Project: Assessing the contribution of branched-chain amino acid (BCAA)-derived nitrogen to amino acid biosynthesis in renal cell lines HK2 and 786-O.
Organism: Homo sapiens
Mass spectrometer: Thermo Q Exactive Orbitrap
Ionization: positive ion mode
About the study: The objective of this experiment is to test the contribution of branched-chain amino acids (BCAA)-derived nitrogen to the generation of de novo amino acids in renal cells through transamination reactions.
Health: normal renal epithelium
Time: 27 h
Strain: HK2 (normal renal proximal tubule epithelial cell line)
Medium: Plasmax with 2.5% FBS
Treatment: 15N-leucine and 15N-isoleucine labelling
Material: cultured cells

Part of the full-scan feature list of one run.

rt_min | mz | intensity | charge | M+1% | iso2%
12.32 | 125.070 | 2.0e5 | - | - | -
12.32 | 188.957 | 1.9e5 | - | - | -
12.32 | 187.998 | 1.9e5 | - | - | -
12.32 | 580.781 | 1.3e5 | - | - | -
12.32 | 144.065 | 1.2e5 | - | - | -
12.32 | 89.059 | 1.2e5 | - | - | -
12.32 | 131.047 | 1.1e5 | - | - | -
12.32 | 534.854 | 9.0e4 | - | - | -
12.32 | 163.097 | 8.7e4 | - | - | -
12.32 | 498.807 | 8.5e4 | - | - | -
12.34 | 98.984 | 1.0e6 | - | - | -
12.34 | 103.955 | 8.5e5 | - | - | -
12.34 | 145.979 | 2.3e5 | - | - | -
12.34 | 190.049 | 1.8e5 | - | - | -
12.34 | 414.882 | 1.1e5 | - | - | -
12.34 | 353.919 | 1.0e5 | - | - | -
12.34 | 128.143 | 9.3e4 | - | - | -
12.36 | 142.948 | 1.0e6 | - | - | -
12.36 | 482.804 | 1.5e5 | - | - | -
12.36 | 300.982 | 1.0e5 | - | - | -
12.39 | 105.953 | 4.0e5 | - | - | -
12.39 | 429.032 | 3.9e5 | - | - | -
12.39 | 338.900 | 1.9e5 | - | - | -
12.39 | 558.799 | 1.1e5 | - | - | -
12.39 | 648.795 | 9.7e4 | - | - | -
12.39 | 189.997 | 8.9e4 | - | - | -
12.41 | 408.367 | 9.3e4 | - | - | -
12.43 | 183.974 | 2.5e5 | - | - | -
12.43 | 217.987 | 1.1e5 | - | - | -
12.43 | 188.091 | 1.0e5 | - | - | -
12.45 | 218.983 | 8.6e5 | - | - | -
12.45 | 589.042 | 5.4e5 | 1 | 28 | -
12.47 | 176.961 | 4.9e5 | - | - | -
12.47 | 212.126 | 1.5e5 | - | - | -
12.47 | 567.060 | 1.5e5 | - | - | -
12.47 | 135.041 | 1.2e5 | - | - | -
12.47 | 226.106 | 1.1e5 | - | - | -
12.47 | 639.122 | 9.6e4 | - | - | -
12.49 | 177.050 | 4.4e5 | - | - | -
12.49 | 262.143 | 1.7e5 | - | - | -
12.49 | 611.023 | 1.5e5 | - | - | -
12.49 | 423.032 | 1.5e5 | - | - | -
12.49 | 406.005 | 1.5e5 | - | - | -
12.49 | 178.047 | 1.2e5 | - | - | -
12.49 | 123.964 | 1.1e5 | - | - | -
12.49 | 244.117 | 1.1e5 | - | - | -
12.49 | 212.081 | 1.0e5 | - | - | -
12.49 | 147.977 | 9.4e4 | - | - | -
12.49 | 159.039 | 9.2e4 | - | - | -
12.49 | 109.064 | 8.7e4 | - | - | -
12.51 | 98.984 | 8.9e5 | - | - | -
12.51 | 134.044 | 5.2e5 | - | - | -
12.51 | 251.175 | 2.0e5 | - | - | -
12.51 | 392.286 | 1.5e5 | - | - | -
12.51 | 212.062 | 1.4e5 | - | - | -
12.51 | 228.122 | 1.2e5 | - | - | -
12.51 | 199.032 | 1.0e5 | - | - | -
12.51 | 665.036 | 9.3e4 | - | - | -
12.53 | 260.196 | 3.0e5 | - | - | -
12.53 | 144.963 | 1.1e5 | - | - | -
12.55 | 144.977 | 1.6e5 | - | - | -
12.55 | 146.986 | 9.2e4 | - | - | -
12.57 | 291.129 | 1.9e5 | - | - | -
12.59 | 258.662 | 5.0e5 | 2 | 30 | -
12.59 | 121.966 | 2.2e5 | - | - | -
12.59 | 144.976 | 2.0e5 | - | - | -
12.59 | 712.360 | 1.7e5 | 2 | 87 | -
12.59 | 250.987 | 1.6e5 | - | - | -
12.59 | 242.157 | 1.3e5 | - | - | -
12.59 | 277.179 | 9.7e4 | - | - | -
12.59 | 206.102 | 9.5e4 | - | - | -
12.59 | 146.974 | 9.0e4 | - | - | -
12.61 | 176.037 | 1.3e5 | - | - | -
12.61 | 87.044 | 1.0e5 | - | - | -
12.64 | 134.117 | 2.7e5 | - | - | -
12.64 | 619.569 | 1.5e5 | - | - | -
12.66 | 190.957 | 1.9e5 | - | - | -
12.66 | 452.842 | 1.6e5 | - | - | -
12.66 | 144.990 | 8.8e4 | - | - | -
12.68 | 360.882 | 2.1e5 | - | - | -
12.68 | 550.173 | 1.6e5 | - | - | -
12.68 | 538.081 | 1.2e5 | - | - | -
12.68 | 334.123 | 1.2e5 | - | - | -
12.70 | 670.776 | 8.6e4 | - | - | -
12.72 | 262.906 | 5.6e5 | - | - | -
12.72 | 549.951 | 2.6e5 | - | - | -
12.72 | 549.508 | 1.3e5 | - | - | -
12.74 | 705.793 | 3.5e5 | - | - | -
12.74 | 158.081 | 1.9e5 | - | - | -
12.74 | 707.792 | 1.9e5 | - | - | -
12.74 | 713.003 | 1.5e5 | - | - | -
12.74 | 427.093 | 1.3e5 | - | - | -
12.76 | 706.223 | 1.1e6 | - | - | -
12.76 | 706.080 | 1.0e6 | - | - | -
12.76 | 705.936 | 7.4e5 | - | - | -
12.76 | 458.859 | 1.6e5 | - | - | -
12.76 | 616.439 | 9.4e4 | - | - | -
12.76 | 572.800 | 8.8e4 | - | - | -
12.78 | 706.365 | 1.1e6 | - | - | -
12.78 | 619.444 | 3.3e5 | - | - | -
12.78 | 289.255 | 2.7e5 | - | - | -
12.78 | 549.397 | 1.7e5 | 3 | 87 | -
12.78 | 549.619 | 1.5e5 | - | - | -
12.78 | 261.036 | 1.4e5 | - | - | -
12.78 | 151.111 | 1.0e5 | - | - | -
12.78 | 225.015 | 9.9e4 | - | - | -
12.78 | 616.193 | 9.3e4 | - | - | -
12.78 | 721.074 | 8.6e4 | - | - | -
12.80 | 706.507 | 1.1e6 | 1 | 45 | -
12.80 | 278.099 | 9.3e5 | 1 | 9 | -
12.80 | 619.319 | 6.6e5 | - | - | -
12.80 | 283.018 | 1.3e5 | - | - | -
12.82 | 478.833 | 1.6e5 | - | - | -
12.82 | 264.158 | 1.4e5 | - | - | -
12.82 | 550.285 | 1.3e5 | - | - | -
12.82 | 278.063 | 1.2e5 | - | - | -
12.82 | 484.275 | 1.1e5 | - | - | -
12.82 | 474.824 | 9.1e4 | - | - | -
12.84 | 130.049 | 6.0e5 | - | - | -
12.84 | 232.190 | 3.5e5 | - | - | -
12.84 | 704.218 | 1.1e5 | - | - | -
12.84 | 158.044 | 1.0e5 | - | - | -
12.84 | 612.816 | 9.2e4 | - | - | -
12.87 | 328.074 | 6.4e5 | - | - | -
12.87 | 149.057 | 5.7e5 | - | - | -
12.87 | 408.160 | 3.7e5 | - | - | -
12.87 | 287.086 | 2.8e5 | - | - | -
12.87 | 380.856 | 2.2e5 | - | - | -
12.87 | 538.163 | 1.6e5 | 1 | 48 | -
12.87 | 549.841 | 1.6e5 | - | - | -
12.87 | 350.154 | 1.5e5 | - | - | -
12.87 | 343.052 | 1.4e5 | - | - | -
12.87 | 707.933 | 1.3e5 | - | - | -
12.89 | 707.363 | 8.0e5 | - | - | -
12.89 | 263.086 | 3.3e5 | - | - | -
12.89 | 711.933 | 2.2e5 | - | - | -
12.89 | 713.072 | 2.0e5 | - | - | -
12.89 | 744.079 | 1.5e5 | - | - | -
12.89 | 227.102 | 1.4e5 | - | - | -
12.89 | 480.841 | 1.4e5 | - | - | -
12.89 | 131.047 | 1.3e5 | - | - | -
12.89 | 336.139 | 1.2e5 | - | - | -
12.89 | 252.158 | 9.1e4 | - | - | -
12.89 | 578.817 | 8.5e4 | - | - | -
12.91 | 617.695 | 6.1e5 | - | - | -
12.91 | 500.816 | 1.2e5 | - | - | -
12.91 | 372.544 | 1.2e5 | - | - | -
12.91 | 247.226 | 9.4e4 | - | - | -
12.93 | 712.147 | 2.1e5 | - | - | -
12.93 | 620.568 | 9.0e4 | - | - | -
12.93 | 92.070 | 8.5e4 | - | - | -
12.95 | 611.183 | 1.3e5 | - | - | -
12.95 | 664.537 | 1.1e5 | - | - | -
12.97 | 206.151 | 3.1e5 | - | - | -
12.97 | 382.864 | 2.4e5 | - | - | -
12.99 | 141.113 | 8.1e5 | - | - | -
12.99 | 260.221 | 2.4e5 | - | - | -
12.99 | 712.788 | 1.9e5 | - | - | -
12.99 | 137.079 | 9.2e4 | - | - | -
12.99 | 176.989 | 8.7e4 | - | - | -
13.01 | 238.037 | 3.0e5 | - | - | -
13.01 | 340.080 | 1.3e5 | - | - | -
13.01 | 260.185 | 1.1e5 | - | - | -
13.08 | 316.283 | 3.5e5 | - | - | -
13.08 | 172.132 | 1.3e5 | - | - | -
13.08 | 712.432 | 1.3e5 | - | - | -
13.08 | 152.128 | 1.1e5 | - | - | -
13.10 | 162.075 | 1.1e5 | - | - | -
13.10 | 212.080 | 9.3e4 | - | - | -
13.12 | 101.071 | 1.0e6 | - | - | -
13.12 | 746.095 | 2.9e5 | 1 | 41 | -
13.12 | 711.500 | 2.7e5 | - | - | -
13.12 | 444.030 | 1.3e5 | - | - | -
13.12 | 708.786 | 1.3e5 | - | - | -
13.12 | 100.039 | 1.1e5 | - | - | -
13.12 | 173.080 | 1.1e5 | - | - | -
13.12 | 173.092 | 1.0e5 | - | - | -
13.12 | 213.159 | 9.3e4 | - | - | -
13.14 | 622.190 | 7.1e5 | - | - | -
13.14 | 175.143 | 1.5e5 | - | - | -
13.14 | 212.062 | 1.1e5 | - | - | -
13.16 | 622.065 | 7.6e5 | - | - | -
13.16 | 713.003 | 1.3e5 | - | - | -
13.16 | 590.087 | 1.1e5 | - | - | -
13.16 | 129.102 | 9.0e4 | - | - | -
13.16 | 168.068 | 8.7e4 | - | - | -
13.16 | 164.091 | 8.7e4 | - | - | -
13.18 | 711.072 | 1.0e6 | - | - | -
13.18 | 621.065 | 2.6e5 | - | - | -
13.18 | 613.157 | 2.5e5 | 1 | 60 | 23
13.18 | 711.788 | 1.9e5 | - | - | -
13.18 | 212.079 | 1.2e5 | - | - | -
13.18 | 262.896 | 9.3e4 | - | - | -
13.20 | 621.441 | 9.3e5 | 2 | 122 | -
13.20 | 307.082 | 2.7e5 | 2 | 53 | -
13.20 | 665.202 | 1.5e5 | - | - | -
13.20 | 665.339 | 1.3e5 | - | - | -
13.20 | 160.075 | 1.2e5 | - | - | -
13.22 | 621.316 | 8.9e5 | 1 | 60 | -
13.22 | 263.086 | 4.7e5 | - | - | -
13.22 | 245.076 | 1.3e5 | - | - | -
13.22 | 143.106 | 8.9e4 | - | - | -
13.24 | 621.566 | 8.3e5 | 1 | 34 | -
13.24 | 621.191 | 6.7e5 | 2 | 107 | -
13.24 | 622.690 | 2.2e5 | - | - | -
13.24 | 212.108 | 1.8e5 | - | - | -
13.24 | 712.433 | 1.7e5 | 2 | 95 | -
13.24 | 170.117 | 1.6e5 | - | - | -
13.24 | 248.075 | 1.3e5 | - | - | -
13.24 | 430.070 | 9.9e4 | - | - | -
13.24 | 713.144 | 9.1e4 | - | - | -
13.24 | 204.086 | 9.0e4 | - | - | -
13.24 | 114.055 | 8.7e4 | - | - | -
13.26 | 709.645 | 5.3e5 | - | - | -
13.26 | 249.071 | 3.8e5 | - | - | -
13.26 | 712.074 | 3.0e5 | 2 | 106 | -
13.26 | 348.027 | 1.4e5 | - | - | -
13.26 | 619.691 | 1.0e5 | - | - | -
13.26 | 404.024 | 9.7e4 | - | - | -
13.26 | 127.111 | 9.0e4 | - | - | -
13.26 | 176.091 | 9.0e4 | - | - | -
13.28 | 621.815 | 7.4e5 | - | - | -
13.28 | 270.147 | 1.3e5 | - | - | -
13.31 | 262.050 | 3.6e5 | - | - | -
13.31 | 570.997 | 3.2e5 | 1 | 50 | -
13.31 | 342.201 | 2.1e5 | - | - | -
13.31 | 212.063 | 1.8e5 | - | - | -
13.33 | 212.081 | 1.5e5 | - | - | -
13.33 | 154.086 | 1.2e5 | - | - | -
13.33 | 212.179 | 9.9e4 | - | - | -
13.35 | 188.127 | 1.2e5 | - | - | -
13.37 | 257.148 | 1.6e5 | - | - | -
13.37 | 188.115 | 1.5e5 | - | - | -
13.37 | 525.028 | 1.2e5 | - | - | -
13.37 | 166.064 | 9.2e4 | - | - | -
13.37 | 375.222 | 8.7e4 | - | - | -
13.39 | 212.086 | 3.1e5 | - | - | -
13.39 | 712.006 | 2.7e5 | 2 | 60 | -
13.39 | 529.984 | 2.6e5 | - | - | -
13.39 | 212.126 | 2.1e5 | - | - | -
13.39 | 212.010 | 1.0e5 | - | - | -
13.39 | 664.672 | 9.1e4 | - | - | -
13.39 | 572.996 | 8.7e4 | - | - | -
13.41 | 510.005 | 2.1e5 | - | - | -
13.41 | 711.644 | 1.9e5 | - | - | -
13.41 | 280.164 | 1.6e5 | - | - | -
13.41 | 85.051 | 1.0e5 | - | - | -
13.43 | 284.196 | 1.1e5 | - | - | -
13.43 | 388.253 | 8.8e4 | - | - | -
13.46 | 247.093 | 4.9e5 | - | - | -
13.48 | 248.090 | 1.1e5 | - | - | -
13.48 | 664.806 | 1.0e5 | - | - | -
13.48 | 664.736 | 9.3e4 | - | - | -
13.50 | 275.257 | 1.3e5 | - | - | -
13.50 | 110.071 | 1.0e5 | - | - | -
13.50 | 713.498 | 8.6e4 | - | - | -
13.52 | 622.689 | 2.2e5 | - | - | -
13.52 | 286.052 | 9.4e4 | - | - | -
13.54 | 529.969 | 2.0e5 | - | - | -
13.54 | 264.070 | 1.0e5 | - | - | -
13.58 | 141.091 | 1.1e5 | - | - | -
13.58 | 713.358 | 8.6e4 | - | - | -
13.60 | 215.015 | 2.4e5 | - | - | -
13.60 | 155.117 | 9.5e4 | - | - | -
13.60 | 109.064 | 8.5e4 | - | - | -
13.63 | 239.931 | 8.7e4 | - | - | -
13.65 | 141.050 | 1.4e5 | - | - | -
13.67 | 137.983 | 1.0e5 | - | - | -
13.67 | 302.146 | 9.3e4 | - | - | -
13.69 | 98.984 | 7.4e5 | - | - | -
13.69 | 177.054 | 2.6e5 | - | - | -
13.69 | 712.931 | 2.4e5 | - | - | -
13.69 | 212.086 | 2.1e5 | - | - | -
13.69 | 159.065 | 1.1e5 | - | - | -
13.69 | 125.037 | 9.1e4 | - | - | -
13.71 | 145.097 | 1.1e5 | - | - | -
13.71 | 143.039 | 1.1e5 | - | - | -
13.71 | 432.067 | 9.9e4 | - | - | -
13.71 | 156.101 | 9.8e4 | - | - | -
13.71 | 147.168 | 9.4e4 | - | - | -
13.73 | 712.291 | 3.1e5 | - | - | -
13.73 | 189.123 | 1.4e5 | - | - | -
13.73 | 212.127 | 1.0e5 | - | - | -
13.73 | 660.894 | 1.0e5 | - | - | -
13.73 | 155.046 | 8.6e4 | - | - | -
13.75 | 712.646 | 4.5e5 | - | - | -
13.75 | 315.157 | 1.8e5 | - | - | -
13.75 | 217.949 | 1.7e5 | - | - | -
13.75 | 399.143 | 1.7e5 | - | - | -
13.75 | 158.173 | 1.3e5 | - | - | -
13.75 | 316.187 | 1.1e5 | - | - | -
13.75 | 530.969 | 1.1e5 | - | - | -
13.75 | 158.165 | 1.0e5 | - | - | -
13.77 | 277.094 | 1.5e5 | - | - | -
13.77 | 124.041 | 1.2e5 | - | - | -
13.80 | 156.076 | 4.1e5 | - | - | -
13.80 | 277.198 | 2.7e5 | - | - | -
13.80 | 78.032 | 1.4e5 | - | - | -
13.82 | 93.056 | 4.3e5 | - | - | -
13.82 | 88.112 | 3.0e5 | - | - | -
13.82 | 137.035 | 2.5e5 | - | - | -
13.82 | 137.039 | 2.3e5 | - | - | -
13.84 | 137.044 | 6.0e5 | - | - | -
13.84 | 610.181 | 3.3e5 | - | - | -
13.84 | 619.194 | 3.0e5 | - | - | -
13.84 | 92.048 | 1.0e5 | - | - | -
13.86 | 137.049 | 6.1e5 | - | - | -
13.86 | 102.127 | 5.1e5 | - | - | -
13.86 | 137.201 | 4.6e5 | - | - | -
13.86 | 250.037 | 3.6e5 | - | - | -
13.86 | 133.076 | 2.6e5 | - | - | -
13.86 | 664.808 | 2.3e5 | - | - | -
13.88 | 715.722 | 8.2e5 | - | - | -
13.88 | 716.137 | 6.0e5 | - | - | -
13.88 | 502.000 | 5.3e5 | - | - | -
13.88 | 98.981 | 9.1e4 | - | - | -
13.90 | 110.060 | 3.9e5 | - | - | -
13.90 | 484.974 | 3.7e5 | - | - | -
13.90 | 715.387 | 3.5e5 | - | - | -
13.90 | 284.888 | 1.4e5 | - | - | -
13.92 | 98.984 | 9.8e5 | - | - | -
13.92 | 185.128 | 8.7e5 | 2 | 28 | -
13.92 | 123.040 | 8.6e5 | - | - | -
13.92 | 715.886 | 6.3e5 | - | - | -
13.92 | 711.214 | 6.0e5 | - | - | -
13.92 | 106.028 | 4.3e5 | - | - | -
13.92 | 424.100 | 2.5e5 | - | - | -
13.94 | 94.065 | 9.8e5 | - | - | -
13.94 | 715.804 | 8.5e5 | - | - | -
13.94 | 618.320 | 4.0e5 | - | - | -
13.94 | 715.303 | 3.0e5 | 3 | 186 | -
13.94 | 119.060 | 1.8e5 | - | - | -
13.96 | 93.056 | 6.8e5 | - | - | -
13.96 | 715.470 | 3.7e5 | - | - | -
13.96 | 151.032 | 2.2e5 | - | - | -
13.98 | 137.082 | 9.3e5 | - | - | -
13.98 | 88.075 | 7.9e5 | - | - | -
13.98 | 357.248 | 3.3e5 | - | - | -
13.98 | 179.128 | 3.2e5 | - | - | -
13.98 | 660.973 | 2.5e5 | - | - | -
13.98 | 277.094 | 2.3e5 | - | - | -
13.98 | 158.173 | 2.1e5 | - | - | -
13.98 | 122.047 | 1.3e5 | - | - | -
13.98 | 297.915 | 1.2e5 | - | - | -
14.00 | 137.091 | 6.7e5 | - | - | -
14.00 | 298.186 | 3.5e5 | - | - | -
14.00 | 124.041 | 1.0e5 | - | - | -
14.03 | 621.939 | 5.5e5 | - | - | -
14.03 | 137.096 | 4.4e5 | - | - | -
14.03 | 122.081 | 3.1e5 | - | - | -
14.03 | 706.078 | 2.5e5 | - | - | -
14.03 | 712.788 | 2.4e5 | - | - | -
14.03 | 598.065 | 2.3e5 | - | - | -
14.03 | 344.227 | 9.7e4 | - | - | -
14.03 | 129.077 | 9.2e4 | - | - | -
14.05 | 98.984 | 7.8e5 | - | - | -
14.05 | 716.135 | 5.4e5 | - | - | -
14.05 | 716.053 | 4.5e5 | - | - | -
14.05 | 617.945 | 3.6e5 | - | - | -
14.05 | 660.742 | 2.5e5 | - | - | -
14.05 | 711.859 | 1.5e5 | - | - | -
14.07 | 618.693 | 4.3e5 | - | - | -
14.07 | 712.646 | 2.1e5 | - | - | -
14.07 | 117.091 | 1.4e5 | - | - | -
14.07 | 88.050 | 1.4e5 | - | - | -
14.07 | 155.106 | 1.3e5 | - | - | -
14.07 | 114.055 | 1.2e5 | - | - | -
14.09 | 712.860 | 2.7e5 | - | - | -
14.09 | 712.076 | 2.2e5 | - | - | -
14.09 | 148.060 | 1.8e5 | - | - | -
14.09 | 348.027 | 1.6e5 | - | - | -
14.09 | 198.184 | 1.5e5 | - | - | -
14.09 | 711.499 | 1.4e5 | - | - | -
14.09 | 160.096 | 1.2e5 | - | - | -
14.11 | 716.218 | 2.9e5 | - | - | -
14.11 | 306.870 | 1.2e5 | - | - | -
14.11 | 237.910 | 1.1e5 | - | - | -
14.13 | 715.553 | 3.6e5 | - | - | -
14.13 | 619.068 | 1.8e5 | - | - | -
14.13 | 125.037 | 1.6e5 | - | - | -
14.13 | 89.059 | 1.4e5 | - | - | -
14.13 | 260.010 | 1.2e5 | - | - | -
14.13 | 218.109 | 1.1e5 | - | - | -
14.13 | 247.226 | 1.1e5 | - | - | -
14.13 | 170.096 | 1.1e5 | - | - | -
14.13 | 502.999 | 9.7e4 | - | - | -
14.13 | 250.987 | 9.5e4 | - | - | -
14.15 | 660.896 | 2.0e5 | - | - | -
14.15 | 706.222 | 2.0e5 | - | - | -
14.15 | 137.029 | 1.4e5 | - | - | -
14.15 | 398.829 | 9.5e4 | - | - | -
14.15 | 510.004 | 9.3e4 | - | - | -
14.15 | 340.845 | 9.1e4 | - | - | -
14.17 | 617.946 | 2.6e5 | - | - | -
14.17 | 622.315 | 2.0e5 | - | - | -
14.17 | 164.128 | 1.0e5 | - | - | -
14.17 | 132.065 | 9.9e4 | - | - | -
14.17 | 115.075 | 9.4e4 | - | - | -
14.17 | 189.123 | 9.3e4 | - | - | -
14.17 | 424.361 | 9.3e4 | - | - | -
